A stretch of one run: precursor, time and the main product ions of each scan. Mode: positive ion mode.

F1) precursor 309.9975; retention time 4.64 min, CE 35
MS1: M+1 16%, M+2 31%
```
> 177.0274=5
> 202.0853=10
> 204.1298=16
> 209.0822=6
> 244.0998=27
> 245.0797=8
> 246.0786=55
> 247.1691=8
> 268.0259=54
> 281.9635=100
```

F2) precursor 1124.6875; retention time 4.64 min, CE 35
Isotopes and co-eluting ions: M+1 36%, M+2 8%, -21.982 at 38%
```
> 995.5457=6
> 1065.7732=36
> 1066.6530=100
> 1105.7124=6
> 1106.6567=26
```

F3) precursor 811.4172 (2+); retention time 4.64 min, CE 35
```
> 666.0936=14
> 680.1501=48
> 680.9556=11
> 723.1160=10
> 736.6385=100
> 737.4420=22
> 788.2116=19
> 793.2480=7
> 1164.5413=12
> 1165.5239=12
```

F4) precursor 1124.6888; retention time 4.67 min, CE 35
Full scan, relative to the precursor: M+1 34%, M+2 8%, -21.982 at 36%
```
> 994.6179=6
> 995.5925=8
> 1065.6609=74
> 1066.5978=100
> 1105.6406=15
> 1106.6670=25
```

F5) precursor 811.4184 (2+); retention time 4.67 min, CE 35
```
> 666.4539=12
> 680.1218=48
> 681.0361=14
> 722.7388=13
> 736.6558=100
> 737.5190=26
> 788.1309=14
> 793.4861=11
> 1164.5212=14
> 1165.5044=16
```

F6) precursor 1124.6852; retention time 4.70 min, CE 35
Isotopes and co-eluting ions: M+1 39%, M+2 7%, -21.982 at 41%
```
> 994.5955=6
> 995.5702=8
> 1065.6475=56
> 1066.6375=100
> 1105.8176=18
> 1106.6813=22
```

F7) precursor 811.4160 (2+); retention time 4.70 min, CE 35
```
> 666.1243=16
> 679.7738=19
> 680.4908=35
> 722.7512=12
> 736.6961=100
> 737.5396=17
> 788.2082=18
> 793.5759=9
> 1164.4814=11
> 1165.5112=14
```

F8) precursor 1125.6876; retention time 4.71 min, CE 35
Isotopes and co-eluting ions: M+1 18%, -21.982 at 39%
```
> 995.6238=7
> 996.6870=5
> 1038.6644=4
> 1066.0615=16
> 1066.7048=100
> 1067.6196=88
> 1106.6591=25
> 1107.6514=23
```

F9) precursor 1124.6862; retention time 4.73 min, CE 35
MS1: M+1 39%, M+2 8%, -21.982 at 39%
```
> 995.5548=8
> 1038.6545=5
> 1065.7594=38
> 1066.6514=100
> 1096.5723=5
> 1105.7664=8
> 1106.6473=26
```

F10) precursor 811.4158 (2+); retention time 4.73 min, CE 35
```
> 666.0214=18
> 679.7473=30
> 680.5026=46
> 722.3786=9
> 723.0812=14
> 736.3837=64
> 737.0161=100
> 788.1255=23
> 1164.5186=21
> 1165.5426=14
```

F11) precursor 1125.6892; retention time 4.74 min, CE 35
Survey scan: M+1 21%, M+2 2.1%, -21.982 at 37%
```
> 995.5723=6
> 996.6018=6
> 1065.9817=11
> 1066.6591=68
> 1067.5837=100
> 1106.6128=17
> 1107.6379=27
```

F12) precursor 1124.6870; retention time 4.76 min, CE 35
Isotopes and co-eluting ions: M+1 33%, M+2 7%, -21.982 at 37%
```
> 995.5930=9
> 1065.7963=32
> 1066.6315=100
> 1105.8557=6
> 1106.6537=25
```

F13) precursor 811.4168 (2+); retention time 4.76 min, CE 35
```
> 666.2032=15
> 680.2076=48
> 681.0081=16
> 722.7730=13
> 736.3451=27
> 736.9492=100
> 788.2703=16
> 794.1084=9
> 1164.6937=16
> 1165.6644=21
```

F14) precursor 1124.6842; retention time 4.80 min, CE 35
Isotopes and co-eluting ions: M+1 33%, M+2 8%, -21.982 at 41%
```
> 994.5654=6
> 995.6575=7
> 1065.6211=70
> 1066.6147=100
> 1105.5878=17
> 1106.6211=26
```

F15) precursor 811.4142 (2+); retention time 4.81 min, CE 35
```
> 666.1462=18
> 680.0762=76
> 680.9464=12
> 722.6222=19
> 736.3477=83
> 736.9888=100
> 788.1290=25
> 793.6130=12
> 1164.5151=20
> 1165.5366=16
```

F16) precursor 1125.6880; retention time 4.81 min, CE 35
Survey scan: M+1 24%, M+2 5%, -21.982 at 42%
```
> 995.6587=7
> 996.5865=5
> 1066.5782=100
> 1067.5864=72
> 1106.7006=24
> 1107.6753=19
```

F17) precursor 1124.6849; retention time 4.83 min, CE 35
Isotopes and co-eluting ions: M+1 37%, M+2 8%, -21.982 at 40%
```
> 994.6241=5
> 995.6868=7
> 1065.7661=77
> 1066.6943=100
> 1105.7751=19
> 1106.7050=24
```

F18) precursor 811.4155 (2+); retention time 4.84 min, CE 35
```
> 666.5685=7
> 680.1133=50
> 681.0174=9
> 723.0522=7
> 736.6298=100
> 737.4811=21
> 788.2047=19
> 1164.5105=15
> 1165.6184=14
> 1222.4580=7
```

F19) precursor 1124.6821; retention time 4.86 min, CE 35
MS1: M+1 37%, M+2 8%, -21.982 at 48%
```
> 994.5741=5
> 995.6221=6
> 1065.6240=76
> 1066.6082=100
> 1105.6183=18
> 1106.6642=24
```

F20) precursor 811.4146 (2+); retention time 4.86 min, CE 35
```
> 666.0659=13
> 679.7993=27
> 680.5620=30
> 722.6711=13
> 736.6150=100
> 737.4993=12
> 788.1702=18
> 1065.4727=7
> 1164.5144=15
> 1165.5269=11
```

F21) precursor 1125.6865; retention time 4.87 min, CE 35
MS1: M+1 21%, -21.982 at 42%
```
> 996.6111=6
> 1066.6324=47
> 1067.6072=100
> 1106.6069=11
> 1107.6219=23
```

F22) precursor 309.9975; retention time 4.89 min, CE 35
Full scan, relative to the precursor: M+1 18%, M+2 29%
```
> 202.0760=10
> 204.0780=18
> 208.1693=5
> 209.0941=5
> 244.0804=29
> 245.0930=6
> 246.0528=56
> 247.0237=7
> 267.9345=52
> 281.9461=100
```

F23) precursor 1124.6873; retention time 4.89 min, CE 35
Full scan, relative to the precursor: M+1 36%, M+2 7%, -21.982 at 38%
```
> 994.5522=7
> 995.6761=10
> 1065.7922=90
> 1066.6694=100
> 1096.6389=4
> 1105.8918=23
> 1106.7435=24
```

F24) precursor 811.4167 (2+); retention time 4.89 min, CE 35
```
> 666.0980=18
> 679.8442=52
> 680.5610=44
> 722.5819=20
> 736.3127=91
> 737.0139=100
> 788.1249=28
> 1065.4490=12
> 1164.5028=26
> 1165.5435=17
```

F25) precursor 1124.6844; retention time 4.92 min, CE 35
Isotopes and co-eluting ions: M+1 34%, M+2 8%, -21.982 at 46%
```
> 994.6025=6
> 995.6469=7
> 1065.6569=63
> 1066.5914=100
> 1105.6873=15
> 1106.6354=24
```

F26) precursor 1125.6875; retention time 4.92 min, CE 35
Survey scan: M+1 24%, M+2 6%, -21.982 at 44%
```
> 995.6246=7
> 996.6718=5
> 1066.5916=100
> 1067.6168=61
> 1106.6130=24
> 1107.6268=16
```

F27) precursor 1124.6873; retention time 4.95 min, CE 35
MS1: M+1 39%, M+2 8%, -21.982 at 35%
```
> 994.5934=5
> 995.6870=7
> 1038.5308=4
> 1065.6162=52
> 1066.6190=100
> 1096.6973=5
> 1105.8137=13
> 1106.6985=22
```

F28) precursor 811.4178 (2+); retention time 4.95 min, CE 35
```
> 666.1841=17
> 680.2299=47
> 681.0352=21
> 722.7022=13
> 736.7390=100
> 737.5776=31
> 788.2859=20
> 793.7280=12
> 1165.5688=18
> 1222.5950=11
```

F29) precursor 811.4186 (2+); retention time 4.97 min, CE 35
```
> 666.0638=11
> 680.1498=45
> 680.9920=13
> 722.7601=10
> 736.3031=34
> 736.9669=100
> 788.1157=13
> 793.6260=10
> 1164.5614=14
> 1165.5815=15
```

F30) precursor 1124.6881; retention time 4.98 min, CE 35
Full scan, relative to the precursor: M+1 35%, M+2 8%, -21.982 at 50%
```
> 994.6130=7
> 995.7203=7
> 1038.6597=4
> 1065.6741=100
> 1066.6465=91
> 1105.6682=21
> 1106.7518=23
```

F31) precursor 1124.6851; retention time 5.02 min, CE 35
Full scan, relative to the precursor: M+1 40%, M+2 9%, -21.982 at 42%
```
> 994.5728=5
> 995.6172=7
> 1065.6522=77
> 1066.6147=100
> 1096.6199=4
> 1105.7170=19
> 1106.6577=25
```

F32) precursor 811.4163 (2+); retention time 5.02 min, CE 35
```
> 666.2545=13
> 680.1884=44
> 681.0106=10
> 723.0560=10
> 736.7354=100
> 737.4470=28
> 788.2492=18
> 793.6793=9
> 1164.5396=12
> 1165.4572=14
```

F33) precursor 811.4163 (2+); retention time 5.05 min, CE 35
```
> 666.1584=15
> 680.1699=47
> 680.9468=16
> 723.0142=11
> 736.7711=100
> 737.5145=47
> 788.5026=22
> 995.4773=7
> 1165.5115=13
> 1222.7441=7
```

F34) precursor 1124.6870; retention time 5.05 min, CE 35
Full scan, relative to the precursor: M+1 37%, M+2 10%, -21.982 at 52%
```
> 994.6162=6
> 995.6283=7
> 1065.6846=90
> 1066.6462=100
> 1105.6503=22
> 1106.6553=29
```

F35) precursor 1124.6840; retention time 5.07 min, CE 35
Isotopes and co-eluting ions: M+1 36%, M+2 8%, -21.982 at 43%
```
> 994.5974=7
> 995.6163=7
> 1038.6355=4
> 1065.6885=98
> 1066.6412=100
> 1105.6663=23
> 1106.6445=24
```

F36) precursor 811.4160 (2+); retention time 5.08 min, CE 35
```
> 666.0635=18
> 679.8149=35
> 680.5737=40
> 722.7238=20
> 736.3686=63
> 737.0045=100
> 788.2148=25
> 793.3094=13
> 1164.5056=17
> 1165.5354=16
```

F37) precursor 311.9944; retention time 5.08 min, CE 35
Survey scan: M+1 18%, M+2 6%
```
> 204.0241=19
> 206.0528=9
> 210.0293=6
> 211.1345=6
> 246.0651=61
> 247.0795=15
> 248.0772=31
> 269.9012=56
> 283.1273=18
> 283.9603=100
```

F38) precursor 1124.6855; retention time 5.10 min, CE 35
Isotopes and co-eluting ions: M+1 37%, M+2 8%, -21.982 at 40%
```
> 995.7402=7
> 1038.6079=5
> 1065.6664=34
> 1066.6101=100
> 1096.6763=4
> 1105.7604=8
> 1106.6558=22
```

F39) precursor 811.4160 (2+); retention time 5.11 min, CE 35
```
> 666.1923=16
> 679.8561=34
> 680.4918=44
> 722.7844=19
> 736.3470=52
> 737.0333=100
> 788.2371=25
> 793.5168=14
> 1164.5277=19
> 1165.5760=14
```

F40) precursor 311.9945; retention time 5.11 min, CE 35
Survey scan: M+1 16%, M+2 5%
```
> 177.1037=6
> 203.9682=18
> 206.0538=10
> 211.0266=6
> 246.0209=58
> 247.1201=16
> 248.0647=29
> 269.9166=57
> 283.0314=7
> 283.9945=100
```

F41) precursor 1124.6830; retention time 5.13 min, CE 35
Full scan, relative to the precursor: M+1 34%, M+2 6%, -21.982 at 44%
```
> 994.5853=6
> 995.7261=7
> 1038.7640=4
> 1065.6882=96
> 1066.6367=100
> 1105.6791=22
> 1106.6333=24
```

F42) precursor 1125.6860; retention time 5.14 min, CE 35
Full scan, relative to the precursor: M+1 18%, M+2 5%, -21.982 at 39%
```
> 995.6736=5
> 996.6266=5
> 1066.5599=79
> 1067.6071=100
> 1106.6029=19
> 1107.6598=26
```

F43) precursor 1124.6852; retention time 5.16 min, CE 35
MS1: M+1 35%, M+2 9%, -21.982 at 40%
```
> 994.5675=8
> 995.6770=7
> 1065.6191=100
> 1066.6053=99
> 1105.6462=23
> 1106.6057=28
```

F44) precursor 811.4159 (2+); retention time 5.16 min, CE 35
```
> 666.1120=15
> 680.0654=62
> 680.9573=11
> 723.1903=17
> 736.2644=49
> 736.9775=100
> 788.2358=19
> 793.5884=12
> 1164.5673=18
> 1165.5559=17
```

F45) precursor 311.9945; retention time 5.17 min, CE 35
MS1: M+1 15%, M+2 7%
```
> 203.9428=21
> 206.0582=8
> 210.1818=6
> 211.1834=7
> 246.0418=57
> 247.1041=13
> 248.0925=31
> 269.9160=55
> 283.1473=11
> 283.9804=100
```

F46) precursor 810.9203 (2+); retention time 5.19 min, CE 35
```
> 666.0090=13
> 679.7170=31
> 680.4583=31
> 722.5398=10
> 736.6453=100
> 788.0639=19
> 1065.4771=8
> 1164.5415=15
> 1165.5432=11
> 1221.5330=7
```

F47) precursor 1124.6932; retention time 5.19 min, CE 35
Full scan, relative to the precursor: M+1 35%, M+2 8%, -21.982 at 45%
```
> 994.5803=7
> 995.6177=8
> 1038.6943=4
> 1065.6346=94
> 1066.6063=100
> 1096.6575=4
> 1105.6149=21
> 1106.6235=25
```

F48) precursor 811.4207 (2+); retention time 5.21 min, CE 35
```
> 666.1155=15
> 679.8408=16
> 680.4976=42
> 722.6567=10
> 736.6901=100
> 737.5237=32
> 788.6312=16
> 793.3344=8
> 1164.5702=10
> 1165.5276=12
```

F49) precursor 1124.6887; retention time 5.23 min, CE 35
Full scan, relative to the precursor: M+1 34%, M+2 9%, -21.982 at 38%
```
> 995.5977=6
> 1038.6887=5
> 1065.8066=29
> 1066.6448=100
> 1106.6245=26
```

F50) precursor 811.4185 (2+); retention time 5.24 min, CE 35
```
> 666.3716=17
> 680.4240=48
> 722.8254=15
> 736.7418=100
> 737.5175=33
> 788.5200=22
> 793.6937=10
> 1066.4805=9
> 1165.5540=17
> 1166.5573=9
```

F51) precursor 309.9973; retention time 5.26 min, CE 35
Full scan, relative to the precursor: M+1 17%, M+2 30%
```
> 177.0936=6
> 202.0365=9
> 203.9976=19
> 209.0405=7
> 244.0310=29
> 245.0122=4
> 246.0323=61
> 247.0497=8
> 267.9053=55
> 281.9932=100
```

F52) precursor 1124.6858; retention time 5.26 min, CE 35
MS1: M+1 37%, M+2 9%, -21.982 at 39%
```
> 995.6521=7
> 1065.7180=38
> 1066.6716=100
> 1105.8054=9
> 1106.6528=28
```

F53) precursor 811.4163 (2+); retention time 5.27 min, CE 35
```
> 666.6098=17
> 680.1887=39
> 680.8061=17
> 722.9412=18
> 736.7283=100
> 737.4887=36
> 788.4808=23
> 1164.5625=11
> 1165.5762=22
> 1222.5698=10
```

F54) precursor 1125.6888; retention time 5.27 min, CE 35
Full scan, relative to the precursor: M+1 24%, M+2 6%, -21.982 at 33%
```
> 995.6609=6
> 996.7020=5
> 1066.6140=100
> 1067.5946=61
> 1106.6337=21
> 1107.6582=17
```

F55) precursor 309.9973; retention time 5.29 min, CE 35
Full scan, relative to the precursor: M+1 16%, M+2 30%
```
> 202.0299=10
> 204.0388=16
> 208.1057=5
> 209.2139=6
> 244.0295=26
> 245.1636=10
> 246.0925=54
> 247.1646=8
> 267.9356=56
> 282.0263=100
```

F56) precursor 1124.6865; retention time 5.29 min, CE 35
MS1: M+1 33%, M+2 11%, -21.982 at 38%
```
> 994.5769=7
> 995.5552=8
> 1065.6510=78
> 1066.5946=100
> 1105.6288=18
> 1106.6381=27
```

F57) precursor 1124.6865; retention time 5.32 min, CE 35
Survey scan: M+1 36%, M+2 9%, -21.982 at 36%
```
> 994.5396=4
> 995.5170=7
> 1065.6348=53
> 1066.5947=100
> 1105.6196=10
> 1106.6831=27
```

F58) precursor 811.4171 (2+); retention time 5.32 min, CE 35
```
> 680.0936=50
> 680.9883=9
> 722.6674=13
> 736.6151=100
> 737.4504=19
> 787.8256=9
> 788.5388=15
> 1065.4835=8
> 1164.5277=17
> 1165.5146=14
```

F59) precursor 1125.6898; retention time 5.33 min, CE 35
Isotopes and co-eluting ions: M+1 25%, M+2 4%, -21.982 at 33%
```
> 995.6160=6
> 996.6699=7
> 1066.5447=81
> 1067.5984=100
> 1106.5884=16
> 1107.6215=27
```

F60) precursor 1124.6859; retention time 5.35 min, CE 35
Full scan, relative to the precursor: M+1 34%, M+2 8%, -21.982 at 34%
```
> 994.5500=6
> 995.5847=6
> 1038.6530=4
> 1065.6353=79
> 1066.6331=100
> 1105.6838=18
> 1106.6458=27
```

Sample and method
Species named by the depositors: Brassica oleracea var. capitata
Mass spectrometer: LTQ-FT (Thermo Fisher Scientific)
Sample: tissue: leaf; organism: Brassica oleracea var. capitata; cultivar: YR Tenkuu
Data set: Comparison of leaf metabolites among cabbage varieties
